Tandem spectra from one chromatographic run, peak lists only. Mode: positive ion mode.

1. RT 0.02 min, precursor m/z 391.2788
**major** 149.0213; 368.8841
**minor** 167.0314; 279.9530; 320.8489; 363.8965; 378.8797

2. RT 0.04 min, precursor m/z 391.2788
**major** 113.0826; 148.9534; 260.9882; 279.0889
**minor** 166.9829; 345.8081; 350.9219; 363.8839; 372.9449; 373.9647

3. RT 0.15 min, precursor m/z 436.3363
**major** 98.9829; 210.9470; 212.9438; 409.7814; 419.7765
**minor** 318.8527; 320.8506; 391.7706; 408.7870; 426.8164

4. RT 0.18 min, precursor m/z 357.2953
**major** 267.9640; 316.8538; 326.8490; 333.8878
**minor** 227.9220; 278.8097; 288.8054; 298.8426; 317.8556; 343.8830

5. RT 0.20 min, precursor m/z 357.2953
**major** 115.0165; 132.9912; 227.0999; 245.1249
**minor** 113.1191; 315.9011; 330.0809; 330.9848; 339.1592; 340.2042

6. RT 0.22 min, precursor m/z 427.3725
**major** 101.0584; 111.0425; 129.0529
**minor** 128.9516; 136.0599; 147.0631; 269.2070; 302.9217; 318.8517; 372.8833

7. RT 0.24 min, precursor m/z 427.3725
**major** 269.1423; 287.1435
**minor** 111.1206; 128.9986; 141.1702; 315.2090; 382.1576; 382.9653; 408.7693; 409.9083

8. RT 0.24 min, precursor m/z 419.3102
**major** 318.8517; 320.8497; 365.7430; 369.7395; 379.7348; 409.7810
**minor** 138.9907; 140.9888; 278.8094; 280.8080

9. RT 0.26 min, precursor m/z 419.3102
**major** 127.0871; 275.1362; 293.1425; 373.9392; 378.8174; 391.7532; 400.9791
**minor** 149.0488; 374.9074; 401.9131

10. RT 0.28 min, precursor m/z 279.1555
**major** 148.9421; 204.9553; 261.1154
**minor** 167.0769; 180.9772; 207.1786; 221.1788; 233.1221; 237.7296; 238.7705

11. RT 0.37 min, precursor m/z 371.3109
**major** 101.0584; 111.0426; 129.0529; 147.0628; 195.0326; 285.0054; 348.8985
**minor** 138.9908; 355.0636; 361.9604

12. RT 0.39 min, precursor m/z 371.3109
**major** 128.9768; 146.9233; 241.0981; 259.1624; 355.0783
**minor** 258.2867; 330.8874; 353.2471; 354.3491; 356.0740

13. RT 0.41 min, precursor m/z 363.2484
**major** 99.0027; 148.9825; 247.0327; 265.0986; 344.9359
**minor** 300.2165; 316.8968; 321.8734; 336.8810; 345.9653

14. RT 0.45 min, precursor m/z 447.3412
**major** 318.8520; 358.8937; 407.7833; 417.7783
**minor** 149.0216; 179.0324; 181.0310; 328.8456; 356.8946; 389.7757

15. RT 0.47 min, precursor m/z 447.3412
**major** 141.0661; 289.1562; 307.2402; 384.8936; 429.1145; 429.9301; 431.0323
**minor** 148.9999; 359.2534; 410.9305

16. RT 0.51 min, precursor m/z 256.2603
**major** 214.9608; 215.8584; 238.1064; 239.2096
**minor** 129.0578; 135.1205; 151.1055; 198.8988; 211.1171; 213.9628

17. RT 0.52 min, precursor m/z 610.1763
**major** 149.0427; 221.0813; 281.0476; 285.0056; 299.0574; 355.0651
**minor** 229.9204; 239.0914; 400.9792; 415.0311

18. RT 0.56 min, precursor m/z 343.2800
**major** 316.8539; 320.8497; 330.8459
**minor** 138.9906; 229.9200; 231.9178; 239.9153; 302.8398; 318.8504; 319.8537

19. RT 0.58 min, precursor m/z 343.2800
**major** 119.0084; 231.0619; 240.2725; 243.1215; 301.2324; 301.8463; 302.8604; 325.0697; 326.0092
**minor** 307.1875

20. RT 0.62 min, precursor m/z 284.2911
**major** 222.9871; 239.1041; 242.8922; 248.2844; 249.1557; 266.1653; 267.2149
**minor** 224.0464; 238.1552; 242.0535

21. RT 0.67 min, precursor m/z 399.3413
**major** 101.0584; 111.0426; 129.0529; 199.0699; 299.1563; 367.7410; 377.7363
**minor** 101.0948; 255.1942; 381.3120

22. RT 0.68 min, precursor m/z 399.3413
**major** 128.9981; 255.1448; 273.1379; 299.2133; 381.0528
**minor** 199.0397; 356.0378; 357.8358; 358.8640; 382.0927

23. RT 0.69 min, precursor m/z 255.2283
**major** 95.0842; 109.0997; 121.0993; 123.1152; 135.1149; 227.9221; 231.9182; 241.9131; 255.2284
**minor** 237.9177

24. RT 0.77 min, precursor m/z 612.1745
**major** 221.0815; 355.0643; 356.0655; 357.0626; 417.0289
**minor** 149.0424; 229.9218; 239.0915; 285.0064; 299.0556

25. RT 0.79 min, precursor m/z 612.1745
**major** 355.1158; 356.0214; 357.0114
**minor** 281.2048; 371.1560; 551.7276; 579.1455; 593.6930; 594.6719; 595.3457

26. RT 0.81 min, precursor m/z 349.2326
**major** 148.9543; 233.0030; 247.0547; 251.1360; 289.0751; 331.1617; 331.8642
**minor** 303.2252; 308.7309; 332.7541

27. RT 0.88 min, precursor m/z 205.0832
**major** 145.0814; 149.0328; 161.0937; 163.8783; 173.1721; 187.1546
**minor** 92.9960; 164.9546; 177.0619; 183.0909

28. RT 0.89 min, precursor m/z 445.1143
**major** 179.0326; 316.8516; 356.8954; 405.7848
**minor** 138.9909; 169.8291; 341.0136; 359.0227; 415.7809; 436.2502

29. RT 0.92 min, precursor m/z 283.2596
**major** 95.0843; 109.0995; 133.0846; 227.9221; 259.9665; 265.2115; 278.8098; 283.2589
**minor** 121.0995; 265.2477

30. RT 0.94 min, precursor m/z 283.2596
**major** 227.0316; 247.3080; 265.1762
**minor** 133.1093; 194.9563; 213.2213; 223.0949; 237.1884; 239.1217; 242.0109

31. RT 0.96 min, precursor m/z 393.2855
**major** 113.0439; 114.0507; 149.0351; 150.0147; 280.1370; 281.1006; 352.8204; 365.8712; 374.9718; 375.8886

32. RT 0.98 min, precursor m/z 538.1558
**major** 505.0851; 520.0804; 521.1364
**minor** 281.1206; 283.1368; 461.8135; 474.9333; 493.9130; 496.8877; 517.3147

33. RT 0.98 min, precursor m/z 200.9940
**major** 118.9657; 157.0248; 159.9678; 177.9780
**minor** 100.9555; 108.0429; 115.9787; 133.9890; 136.9523; 142.0014

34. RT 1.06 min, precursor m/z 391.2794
**major** 113.0294; 148.9289; 166.9789; 260.9890; 279.0820
**minor** 278.2800; 373.0228

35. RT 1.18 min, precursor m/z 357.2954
**major** 115.0374; 267.9638; 316.8534; 326.8486
**minor** 227.9218; 298.8414; 317.8549

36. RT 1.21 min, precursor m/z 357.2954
**major** 114.9523; 133.0237; 227.0643; 245.1058; 338.9939
**minor** 113.1417; 296.9599; 315.8398; 316.7556; 340.0524

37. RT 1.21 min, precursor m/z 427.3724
**major** 101.0583; 111.0425; 129.0528; 136.0597
**minor** 147.0627; 178.1537; 269.2062; 320.8470; 348.0625; 411.7458

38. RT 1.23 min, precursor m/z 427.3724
**major** 269.1112; 287.1233
**minor** 111.0524; 128.9596; 141.1013; 408.9590; 410.0717

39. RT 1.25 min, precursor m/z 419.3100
**major** 127.0214; 275.1215; 293.1407; 400.9578
**minor** 85.1017; 148.9843; 358.8042; 375.8628; 378.7917; 401.9398

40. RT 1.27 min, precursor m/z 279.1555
**major** 148.9822; 204.9513; 261.0612
**minor** 166.9182; 219.0440; 223.1297; 237.9690; 243.1460; 251.1828

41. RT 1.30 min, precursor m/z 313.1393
**major** 91.0532; 109.0996; 111.0427; 129.0528; 183.0983; 255.8881; 271.1594; 280.8074; 289.8078; 290.8042

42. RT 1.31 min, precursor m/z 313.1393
**major** 148.9400; 183.1275; 204.9766; 239.0990; 254.2541; 267.2357; 271.9206; 277.2277; 295.2298; 296.0016

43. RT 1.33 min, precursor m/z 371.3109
**major** 101.0583; 111.0425; 129.0529
**minor** 138.9902; 147.0631; 195.0334; 285.0063; 316.8542; 348.8972; 361.9580

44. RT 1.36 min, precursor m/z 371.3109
**major** 128.9657; 146.9461; 241.0552; 259.1153; 355.1183
**minor** 111.0537; 330.8226; 352.9854; 353.9443

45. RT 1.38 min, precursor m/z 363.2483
**major** 99.0721; 149.0368; 247.0261; 265.2013
**minor** 336.8418; 344.9547; 345.8850

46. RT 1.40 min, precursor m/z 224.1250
**major** 165.0522; 224.1246
**minor** 93.0686; 105.0318; 121.0630; 166.9551; 173.8658; 200.8763; 214.8918; 214.9268

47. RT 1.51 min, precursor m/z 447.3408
**major** 179.0324; 356.8941; 358.8938; 407.7829; 417.7774
**minor** 138.9909; 149.0208; 181.0284; 316.8539; 318.8525

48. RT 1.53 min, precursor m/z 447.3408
**major** 141.0876; 289.2289; 307.1302; 387.2695; 428.9352; 429.9467; 431.1340
**minor** 99.1174; 343.1143; 362.9333

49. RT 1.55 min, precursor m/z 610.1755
**major** 149.0426; 221.0811; 285.0056; 299.0571; 355.0650
**minor** 239.0912; 281.0474; 400.9793; 415.0323; 418.9883

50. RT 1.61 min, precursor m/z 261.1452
**major** 191.2400; 215.1425; 216.8843; 217.9024; 219.7471; 243.0511
**minor** 155.0439; 198.8105; 201.0823; 244.0365

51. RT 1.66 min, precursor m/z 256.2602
**major** 214.8029; 215.8936; 238.1779; 239.2021; 247.8947
**minor** 185.1376; 196.2147; 203.2315; 210.1867; 220.2154

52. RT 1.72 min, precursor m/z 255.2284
**major** 95.0843; 109.0998; 123.1156; 227.9218; 231.9182; 237.1811; 241.9133; 255.2285
**minor** 121.0993; 219.2072

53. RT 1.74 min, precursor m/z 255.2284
**major** 237.1565
**minor** 109.1023; 121.1089; 141.1434; 157.1077; 181.1287; 195.1473; 209.1676; 219.1862; 238.1260

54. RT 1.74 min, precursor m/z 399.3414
**major** 101.0583; 111.0425; 129.0528; 199.0696; 299.1568; 367.7401
**minor** 101.0939; 147.0641; 255.1929; 357.9213

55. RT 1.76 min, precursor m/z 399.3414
**major** 255.1273; 273.1434; 299.1861
**minor** 128.9689; 199.1085; 338.9631; 339.9324; 355.0692; 381.0853; 381.9829

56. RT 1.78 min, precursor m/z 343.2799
**major** 320.8500; 330.8451
**minor** 138.9910; 229.9198; 231.9197; 240.2296; 280.8091; 316.8553; 318.8532; 319.8543

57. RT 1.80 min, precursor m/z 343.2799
**major** 231.1371; 240.2067; 243.1270; 302.8076
**minor** 101.0375; 119.1091; 299.1013; 301.8358; 325.1005; 325.9992

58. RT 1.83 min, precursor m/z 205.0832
**major** 135.1146; 138.9907; 146.0327; 161.0560; 163.0019; 163.0356; 163.1092; 163.9648; 187.1094; 187.9207

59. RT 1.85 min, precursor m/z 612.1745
**major** 149.0427; 221.0810; 285.0054; 299.0568; 355.0648; 356.0653; 357.0624
**minor** 239.0885; 287.0016; 417.0336

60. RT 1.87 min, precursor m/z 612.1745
**major** 355.0916; 356.0800; 357.0211
**minor** 373.1079; 526.7266; 549.0297; 549.9349; 551.8372; 578.9918; 595.2239

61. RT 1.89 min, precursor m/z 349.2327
**major** 149.0041; 233.0542; 247.1240; 251.0197; 289.1499; 307.7864; 313.2580; 331.2108; 332.0854
**minor** 286.7874

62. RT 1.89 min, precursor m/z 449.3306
**major** 358.8936; 360.8921; 409.7818
**minor** 109.0746; 181.0318; 200.9289; 318.8557; 320.8518; 408.7837; 419.7767

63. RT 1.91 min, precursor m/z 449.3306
**major** 364.3748; 386.9670; 388.7935; 405.0199; 407.7920; 408.8472; 431.2305; 432.0446; 433.0320
**minor** 428.9226

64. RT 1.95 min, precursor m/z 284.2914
**major** 224.1788; 228.9865; 239.0974; 242.1907; 242.9684; 243.8913; 248.1872; 266.1978; 267.1705
**minor** 186.9348

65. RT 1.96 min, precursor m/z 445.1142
**major** 179.0328; 316.8536; 341.0131; 356.8957; 359.0237; 405.7849; 415.7785
**minor** 201.8119; 214.0395; 348.7556

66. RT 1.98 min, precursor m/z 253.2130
**major** 229.9202; 239.9156
**minor** 138.9906; 140.9887; 211.9099; 253.2114

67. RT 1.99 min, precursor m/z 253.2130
**major** 194.9212; 217.2269; 235.1120
**minor** 147.0933; 165.1040; 193.0123; 197.1601; 207.1497; 211.0905; 225.2411

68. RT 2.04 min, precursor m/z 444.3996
**major** 289.2563; 380.9987; 385.0307; 399.2242; 399.9479; 402.7703; 425.9866; 427.1120; 427.9272; 429.0896

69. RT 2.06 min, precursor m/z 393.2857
**major** 149.0585; 149.9847; 260.9665; 280.1177; 281.1497; 351.9758; 357.1704; 374.6783; 375.7162; 384.7274

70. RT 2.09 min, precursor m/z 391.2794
**major** 113.0522; 148.9570; 166.9637; 261.0873; 279.1043
**minor** 71.0848; 260.3274

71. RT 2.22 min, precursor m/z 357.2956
**major** 115.0374; 267.9640; 316.8537; 326.8492
**minor** 227.9220; 237.9169; 276.8117; 287.0012; 298.8426; 317.8564

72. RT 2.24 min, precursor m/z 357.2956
**major** 113.1061; 114.9651; 132.8966; 227.1803; 245.0707
**minor** 313.1890; 315.8401; 339.0352; 339.9199

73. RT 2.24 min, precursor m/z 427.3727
**major** 101.0583; 111.0426; 129.0529; 136.0600
**minor** 147.0629; 149.8266; 163.9985; 269.2070; 274.0070; 348.0634

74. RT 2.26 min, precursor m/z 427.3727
**major** 269.1397; 287.2917
**minor** 111.0216; 128.9925; 141.1120; 408.9961; 409.7014

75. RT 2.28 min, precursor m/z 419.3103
**major** 127.1720; 275.0674; 293.1230
**minor** 85.0788; 148.9827; 297.1534; 375.9863; 391.7765; 400.9290; 401.9764

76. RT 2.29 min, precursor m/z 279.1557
**major** 95.0844; 121.0998; 149.0213; 179.0317; 255.9132; 261.2172; 279.1577
**minor** 135.1147; 198.9356; 243.2065

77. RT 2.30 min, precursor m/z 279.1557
**major** 148.9590; 204.9875; 261.1536
**minor** 167.1431; 223.1622; 234.9689; 237.0478; 237.9432; 243.1917; 262.0168

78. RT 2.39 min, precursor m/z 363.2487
**major** 99.1231; 149.0437; 247.0799; 265.1367; 345.0871
**minor** 284.0771; 302.0891; 302.9496; 318.9792; 346.1324

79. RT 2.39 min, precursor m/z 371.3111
**major** 101.0584; 111.0427; 129.0529; 147.0629; 195.0330
**minor** 138.9906; 285.0052; 316.8513; 329.0805; 348.8951

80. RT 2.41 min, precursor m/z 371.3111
**major** 128.9616; 147.0488; 241.0436; 259.1430; 355.0844
**minor** 111.1140; 273.9708; 311.2375; 353.1052; 354.2274

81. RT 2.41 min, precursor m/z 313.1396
**major** 91.0532; 111.0427; 129.0529; 183.0990; 209.8958; 255.8854; 271.1651; 280.8079; 290.8027; 290.9435

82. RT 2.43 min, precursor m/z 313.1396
**major** 91.0402; 183.1006; 201.1011; 204.9691; 214.9459; 239.0536; 263.3292; 271.7284; 285.8667; 295.1012

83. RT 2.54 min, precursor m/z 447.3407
**major** 141.0311; 289.1119; 307.2485; 327.1059; 429.2558; 430.2621; 431.1173
**minor** 288.3053; 348.9613; 405.8896

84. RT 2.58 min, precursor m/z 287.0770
**major** 177.0485; 215.1806; 243.0650; 269.0623; 270.0826
**minor** 222.9515; 225.0854; 227.0534; 244.1972; 251.2549

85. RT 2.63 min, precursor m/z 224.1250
**major** 196.9632; 224.1249
**minor** 93.0687; 114.0535; 121.0632; 143.9460; 160.0581; 165.0524; 178.0837; 206.1135

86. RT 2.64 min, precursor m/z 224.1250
**major** 206.0487; 207.1166
**minor** 121.9678; 136.0659; 142.1119; 160.0125; 178.0686; 191.9757; 196.1162; 207.9914

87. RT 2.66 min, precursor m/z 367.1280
**major** 160.0404; 217.0611; 220.0395; 335.1013
**minor** 90.0539; 114.0357; 116.0692; 176.0680; 208.0938; 234.0550

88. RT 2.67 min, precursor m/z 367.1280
**major** 159.9789; 208.0255; 335.0963
**minor** 113.9965; 232.0201

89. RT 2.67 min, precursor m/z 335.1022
**major** 160.0403; 176.0680; 217.0609; 220.0392; 335.1012
**minor** 91.0531; 114.0356; 116.0692; 189.0663; 317.0916

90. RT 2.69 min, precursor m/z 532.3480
**major** 375.1668; 431.2282; 487.2898
**minor** 319.1049; 532.3472

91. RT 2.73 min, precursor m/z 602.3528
**major** 414.3546; 487.3121; 566.5657; 567.4264; 583.5350; 584.3678; 585.4718
**minor** 431.3843; 539.4124; 558.3309

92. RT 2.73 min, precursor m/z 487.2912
**major** 319.1050; 375.1671
**minor** 431.2286

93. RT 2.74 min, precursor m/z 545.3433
**major** 500.3901; 502.2597; 510.3873; 517.3288; 526.3759; 527.4192; 528.4417
**minor** 485.3570; 491.2498; 537.0246

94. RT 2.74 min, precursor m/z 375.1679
**major** 263.0433; 319.1050; 375.1671

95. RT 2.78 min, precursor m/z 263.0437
**major** 116.0411; 245.1644
**minor** 130.0144; 161.0650; 182.0354; 189.1648; 217.0782; 221.1736; 227.1355; 246.1562

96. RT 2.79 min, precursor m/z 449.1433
**major** 337.0192; 393.0815
**minor** 260.9888; 449.1442

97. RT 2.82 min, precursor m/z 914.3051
**major** 528.2443; 654.6729; 723.5983; 730.5299; 824.8060; 854.5271; 895.8696; 896.5786; 897.5944; 905.5248

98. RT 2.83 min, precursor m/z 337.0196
**major** 163.0132; 337.0190
**minor** 141.0679; 151.0134; 159.0782; 169.0736; 175.0130; 181.0235; 227.0435; 239.0433

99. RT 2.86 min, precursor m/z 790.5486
**major** 605.6313
**minor** 475.3369; 606.6575; 711.5657; 730.6227; 755.2286; 772.3137; 773.1498; 773.8560; 782.3621

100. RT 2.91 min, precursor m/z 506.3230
**major** 488.3422; 489.2968
**minor** 343.1032; 364.3575; 426.2210; 446.0699; 450.1351; 453.3037; 478.2036; 500.3049

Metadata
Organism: Homo sapiens
Acquired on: LTQ Orbitrap Velos
Run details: material: cultured lung cells, lipid extract; strain: Calu-3; extract: MPLEx chloroform/methanol, organic phase (lipids); time: 24 h; treatment: pandemic H1N1 influenza virus (Cal04); method: lipidomics LC-MS/MS, positive mode, C18 column, LTQ Orbitrap Velos
Dataset: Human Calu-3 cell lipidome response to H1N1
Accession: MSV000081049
